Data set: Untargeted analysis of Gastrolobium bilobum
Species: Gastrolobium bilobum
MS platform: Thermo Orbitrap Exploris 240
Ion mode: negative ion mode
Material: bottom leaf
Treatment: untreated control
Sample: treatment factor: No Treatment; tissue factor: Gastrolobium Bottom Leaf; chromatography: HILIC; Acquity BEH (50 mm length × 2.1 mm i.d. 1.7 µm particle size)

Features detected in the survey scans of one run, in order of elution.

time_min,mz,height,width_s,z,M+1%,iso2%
2.25,305.0491,2.7e5,2,-,-,-
2.25,365.0491,2.0e5,1,-,-,-
2.25,330.0679,1.9e5,1,-,-,-
2.25,306.0766,1.7e5,1,-,-,-
2.25,188.9416,1.6e5,2,-,-,-
2.25,401.0938,1.5e5,1,-,-,-
2.25,387.0312,1.2e5,1,-,-,-
2.25,381.0654,9.3e4,1,-,-,-
2.25,455.0181,5.8e4,1,-,-,-
2.25,325.0777,1.6e5,2,-,-,-
2.25,232.9105,9.1e4,2,-,-,-
2.25,175.0612,6.4e4,6,-,-,-
2.25,361.9945,6.1e4,1,-,-,-
2.25,408.8808,5.9e4,6,-,-,-
2.25,248.9220,2.0e5,2,-,-,-
2.26,254.9265,5.0e4,2,-,-,-
2.26,146.9234,8.0e4,4,-,-,-
2.26,401.1300,6.1e4,1,-,-,-
2.26,252.9731,6.1e4,2,-,-,-
2.26,254.0154,1.3e5,2,-,-,-
2.26,182.9991,1.3e5,3,-,-,-
2.26,232.9449,8.0e4,1,-,-,-
2.26,159.8868,6.2e4,1,-,-,-
2.27,164.9570,2.0e5,2,-,-,-
2.27,284.9160,9.2e4,2,-,-,-
2.27,175.9418,6.6e4,1,-,-,-
2.27,264.8819,6.4e4,2,-,-,-
2.27,305.8850,5.7e4,3,-,-,-
2.27,233.9297,3.5e5,2,-,-,-
2.27,227.9369,2.0e5,1,-,-,-
2.27,273.9422,1.7e5,1,-,-,-
2.27,331.9842,1.7e5,1,-,-,-
2.27,230.9127,1.3e5,1,-,-,-
2.27,336.8874,1.3e5,1,-,-,-
2.27,143.9520,7.9e4,2,-,-,-
2.27,189.9402,5.3e4,2,-,-,-
2.27,216.9284,3.0e5,4,-,-,-
2.27,147.0299,1.5e5,2,-,-,-
2.27,249.9422,1.1e5,1,-,-,-
2.27,466.8012,6.5e4,1,-,-,-
2.27,316.8531,5.8e4,2,-,-,-
2.27,532.8410,1.3e5,1,-,-,-
2.27,346.9784,1.2e5,4,-,-,-
2.27,224.8034,9.7e4,5,-,-,-
2.27,227.0577,8.3e4,1,-,-,-
2.27,157.8719,5.7e4,4,-,-,-
2.27,96.0203,5.0e4,1,-,-,-
2.28,314.9055,4.5e5,3,-,-,-
2.28,200.9863,8.4e4,1,-,-,-
2.28,335.8747,2.6e5,2,-,-,-
2.28,230.7663,1.1e5,2,-,-,-
2.28,243.8638,8.2e4,2,-,-,-
2.28,439.8170,5.1e4,2,-,-,-
2.28,230.0066,4.9e4,1,-,-,-
2.28,142.9751,4.1e5,2,-,-,-
2.28,488.8773,3.1e5,1,-,-,-
2.28,178.9401,6.1e4,2,-,-,-
2.28,196.8947,3.5e5,2,-,-,-
2.28,510.8593,2.0e5,2,-,-,-
2.28,586.8537,1.2e5,1,-,-,-
2.28,542.7966,9.8e4,2,-,-,-
2.29,93.0079,5.1e5,7,-,-,-
2.29,132.0302,8.3e4,4,-,-,-
2.29,630.8174,7.1e4,2,-,-,-
2.29,387.0100,6.6e4,2,-,-,-
2.29,166.9750,5.5e4,2,-,-,-
2.29,236.8304,5.0e4,6,-,-,-
2.29,78.9590,1.5e5,1,-,-,-
2.29,234.7614,1.1e5,3,-,-,-
2.29,608.8357,8.1e4,2,-,-,-
2.29,79.0176,5.1e4,1,-,-,-
2.29,199.0066,5.0e4,2,-,-,-
2.29,460.9466,1.2e5,2,-,-,-
2.29,238.8977,1.0e5,2,-,-,-
2.29,158.9253,7.7e4,1,-,-,-
2.29,98.9738,6.0e4,1,-,-,-
2.29,236.7589,5.7e4,2,-,-,-
2.29,336.8754,5.3e4,2,-,-,-
2.29,387.8460,1.5e5,2,-,-,-
2.29,227.0585,8.6e4,4,-,-,-
2.29,446.8203,8.1e4,2,-,-,-
2.29,619.8268,6.8e4,1,-,-,-
2.29,668.8153,5.8e4,2,-,-,-
2.29,193.9078,5.1e4,2,-,-,-
2.30,289.8691,1.7e5,2,-,-,-
2.30,283.9029,1.1e5,2,-,-,-
2.30,263.0173,1.1e5,3,-,-,-
2.30,207.0145,1.0e5,3,-,-,-
2.30,135.0299,7.8e4,2,-,-,-
2.30,586.8070,6.5e4,2,-,-,-
2.30,260.9593,4.8e5,3,-,-,-
2.30,444.8196,2.2e5,2,-,-,-
2.30,159.9652,1.6e5,2,-,-,-
2.30,196.9761,1.4e5,3,-,-,-
2.30,227.0546,9.0e4,3,-,-,-
2.30,290.0365,1.0e5,3,-,-,-
2.30,68.9959,8.8e4,2,-,-,-
2.30,635.7952,5.3e4,2,-,-,-
2.30,173.0091,1.4e5,3,-,-,-
2.30,66.0098,1.2e5,3,-,-,-
2.30,138.8601,9.6e4,7,-,-,-
2.30,235.9030,5.8e4,2,-,-,-
2.31,317.0102,3.8e5,2,1,10,-
2.31,87.0087,1.5e5,20,-,-,-
2.31,434.8642,9.8e4,2,-,-,-
2.31,175.9419,6.8e4,2,-,-,-
2.31,254.9133,6.0e4,2,-,-,-
2.31,390.8705,3.1e5,3,-,-,-
2.31,157.9313,8.7e4,3,-,-,-
2.31,186.9342,7.7e4,3,-,-,-
2.31,466.8014,7.5e4,2,-,-,-
2.31,564.7786,6.8e4,4,-,-,-
2.31,227.9368,2.2e5,2,-,-,-
2.31,346.8428,1.1e5,3,-,-,-
2.31,249.9422,1.1e5,3,-,-,-
2.31,363.8760,9.7e4,4,-,-,-
2.31,185.9473,9.6e4,2,-,-,-
2.31,198.9179,6.8e4,2,-,-,-
2.31,368.8246,5.9e4,3,-,-,-
2.31,348.8431,4.9e4,4,-,-,-
2.31,331.9843,1.5e5,2,-,-,-
2.31,305.8849,7.6e4,3,-,-,-
2.31,297.0040,5.2e4,2,-,-,-
2.32,233.9298,3.7e5,2,-,-,-
2.32,375.0521,2.6e5,3,-,-,-
2.32,188.9416,2.0e5,3,-,-,-
2.32,242.8999,7.5e4,2,-,-,-
2.32,194.9886,6.1e4,3,-,-,-
2.32,192.8405,5.8e4,2,-,-,-
2.32,203.9367,5.7e4,3,-,-,-
2.32,111.0087,5.0e4,5,-,-,-
2.32,267.0355,4.7e4,2,-,-,-
2.32,195.0510,3.9e5,4,-,-,-
2.32,273.9423,2.0e5,2,-,-,-
2.32,115.0037,1.3e5,2,-,-,-
2.32,294.8712,1.2e5,5,-,-,-
2.32,391.8710,1.0e5,3,-,-,-
2.32,284.9159,1.0e5,3,-,-,-
2.32,360.8808,6.1e4,2,-,-,-
2.32,189.9403,5.6e4,3,-,-,-
2.32,267.9529,7.9e4,3,-,-,-
2.32,226.8011,7.4e4,6,-,-,-
2.32,383.1196,6.7e4,2,-,-,-
2.32,333.0596,5.9e4,1,-,-,-
2.32,254.0518,2.9e5,2,-,-,-
2.32,325.0776,1.1e5,2,-,-,-
2.32,143.9520,8.0e4,2,-,-,-
2.32,297.9849,5.3e4,7,-,-,-
2.32,128.9596,5.3e4,4,-,-,-
2.33,362.8754,4.3e5,2,-,-,-
2.33,305.0491,1.4e5,2,-,-,-
2.33,264.8819,8.4e4,4,-,-,-
2.33,299.9191,1.2e5,2,-,-,-
2.33,229.0089,6.3e4,4,-,-,-
2.33,355.0459,5.7e4,2,-,-,-
2.33,318.8538,4.8e4,3,-,-,-
2.33,248.9217,1.2e5,2,-,-,-
2.33,182.9991,1.2e5,5,-,-,-
2.34,316.8533,7.7e4,3,-,-,-
2.34,332.8695,5.2e4,2,-,-,-
2.34,192.0594,1.8e5,3,-,-,-
2.34,134.0177,1.5e5,1,-,-,-
2.34,254.0155,9.5e4,3,-,-,-
2.34,90.9943,5.2e4,3,-,-,-
2.34,193.0717,4.7e4,11,-,-,-
2.35,173.1044,1.4e5,1,-,-,-
2.35,226.9963,8.1e4,1,-,-,-
2.35,220.9624,5.3e4,5,-,-,-
2.35,232.9447,9.9e4,1,-,-,-
2.35,266.8823,8.6e4,5,-,-,-
2.36,93.0079,4.7e5,3,-,-,-
2.36,296.8717,6.4e4,5,-,-,-
2.36,198.8948,1.3e5,4,-,-,-
2.36,311.1686,6.1e4,3,-,-,-
2.36,348.8208,5.7e4,2,-,-,-
2.36,200.8903,5.7e4,7,-,-,-
2.36,100.9046,5.6e4,2,-,-,-
2.36,234.9395,5.4e4,2,-,-,-
2.36,262.9117,5.4e4,4,-,-,-
2.37,148.9188,3.4e5,2,-,-,-
2.37,235.9261,1.8e5,1,-,-,-
2.37,104.9289,1.0e5,1,-,-,-
2.37,196.9219,8.9e4,2,-,-,-
2.37,150.9164,5.3e4,2,-,-,-
2.37,340.8598,5.2e5,1,-,-,-
2.37,148.9390,2.6e5,1,-,-,-
2.37,338.8592,2.2e5,2,-,-,-
2.37,102.9336,1.9e5,2,-,-,-
2.37,130.9397,1.3e5,1,-,-,-
2.37,150.9345,1.1e5,1,-,-,-
2.37,488.7888,1.1e5,1,-,-,-
2.37,357.8498,5.7e4,1,-,-,-
2.37,285.9087,4.9e4,2,-,-,-
2.37,342.8548,4.1e5,1,1,8,33
2.37,490.7860,8.3e4,1,-,-,-
2.37,346.8253,8.1e4,2,-,-,-
2.37,79.0176,4.7e4,5,-,-,-
2.37,359.8452,4.7e4,1,-,-,-
2.37,408.8464,1.0e5,1,-,-,-
2.37,209.9190,7.9e4,2,-,-,-
